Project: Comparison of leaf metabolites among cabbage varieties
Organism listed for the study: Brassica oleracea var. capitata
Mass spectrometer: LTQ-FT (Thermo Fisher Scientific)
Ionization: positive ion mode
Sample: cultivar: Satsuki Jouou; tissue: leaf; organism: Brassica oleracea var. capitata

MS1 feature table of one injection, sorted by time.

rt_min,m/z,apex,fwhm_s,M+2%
54.55,382.036,6.1e3,34,-
54.58,308.000,3.5e4,7,-
54.58,493.117,3.2e4,16,-
54.58,1119.650,1.3e4,35,-
54.58,1101.635,7.6e3,23,-
54.61,452.395,1.2e4,11,-
54.61,1089.524,8.2e3,11,-
54.61,1442.403,8.0e3,14,-
54.64,378.048,8.5e3,25,-
54.64,1382.396,8.4e3,26,-
54.64,1126.619,7.2e3,32,-
54.67,1118.652,1.5e4,41,-
54.70,842.672,5.1e4,46,-
54.70,308.000,3.3e4,10,-
54.70,845.691,3.0e4,31,-
54.70,382.029,2.5e4,7,-
54.70,584.472,7.9e3,26,-
54.70,1124.795,7.9e3,23,-
54.70,376.051,5.5e3,12,-
54.73,864.654,1.2e4,23,-
54.73,1139.695,1.1e4,26,-
54.75,727.379,1.0e4,22,-
54.75,926.269,1.0e4,32,-
54.78,844.670,1.5e4,32,-
54.78,778.229,1.1e4,32,-
54.78,1317.748,8.6e3,15,-
54.78,359.740,8.5e3,14,-
54.78,495.104,7.6e3,10,-
54.81,235.165,2.0e4,21,-
54.81,866.669,1.1e4,15,-
54.81,271.188,9.3e3,39,-
54.84,777.233,1.1e4,121,-
54.84,1123.508,1.0e4,24,-
54.84,1442.401,7.3e3,9,-
54.84,1118.765,6.6e3,14,-
54.87,382.029,2.7e4,12,-
54.90,934.647,4.5e4,22,-
54.90,843.676,3.0e4,37,-
54.90,844.642,9.9e3,22,-
54.90,842.653,8.2e3,24,-
54.93,308.000,3.2e4,10,-
54.93,493.117,2.7e4,14,-
54.93,1132.740,2.5e4,58,-
54.93,266.232,2.0e4,7,-
54.93,570.509,1.5e4,22,-
54.93,376.021,1.4e4,19,-
54.93,1115.733,9.4e3,12,-
54.93,237.187,8.7e3,23,-
54.93,708.468,8.0e3,12,-
54.96,540.447,9.3e3,9,-
54.96,842.624,7.9e3,24,-
54.96,726.301,6.0e3,10,-
54.98,709.480,7.7e3,14,-
54.98,1139.727,6.2e3,14,-
55.05,469.354,3.8e4,31,-
55.07,545.944,5.1e4,8,-
55.07,378.019,3.1e4,15,-
55.07,834.409,3.0e4,17,-
55.07,1495.744,2.6e4,41,-
55.07,640.287,2.3e4,17,-
55.07,570.826,2.1e4,13,-
55.07,269.810,2.1e4,10,-
55.07,546.612,1.9e4,13,-
55.07,269.814,1.6e4,12,-
55.07,359.754,1.5e4,7,-
55.10,1080.554,4.9e4,16,-
55.10,818.371,1.6e4,8,-
55.10,376.051,1.4e4,8,-
55.10,541.264,1.0e4,11,-
55.10,376.059,7.6e3,10,-
55.10,810.291,5.7e3,12,-
55.13,1114.553,4.0e4,41,-
55.13,811.901,3.3e4,11,-
55.15,552.355,2.1e4,10,-
55.15,609.314,2.0e4,48,-
55.15,223.595,1.8e4,18,-
55.15,811.343,1.7e4,10,-
55.18,1080.888,4.1e4,17,-
55.18,1080.220,4.0e4,10,-
55.18,312.998,3.8e4,6,-
55.18,609.230,1.7e4,31,-
55.23,310.994,1.4e4,27,-
55.23,810.978,1.0e4,35,-
55.23,625.253,6.8e3,28,-
55.26,1081.222,2.4e4,20,-
55.26,307.989,2.0e4,17,-
55.26,534.936,1.7e4,31,-
55.26,313.992,1.7e4,33,-
55.26,308.997,1.6e4,13,-
55.26,812.922,9.1e3,49,-
55.26,235.187,6.6e3,8,-
55.28,818.897,2.1e4,17,-
55.28,1368.754,8.7e3,12,-
55.39,1217.472,9.5e3,27,-
55.39,310.008,7.5e3,8,-
55.46,309.986,1.2e4,8,-
55.49,834.911,3.1e4,16,-
55.49,311.988,2.8e4,34,-
55.49,611.275,1.4e4,13,-
55.49,611.300,1.3e4,12,-
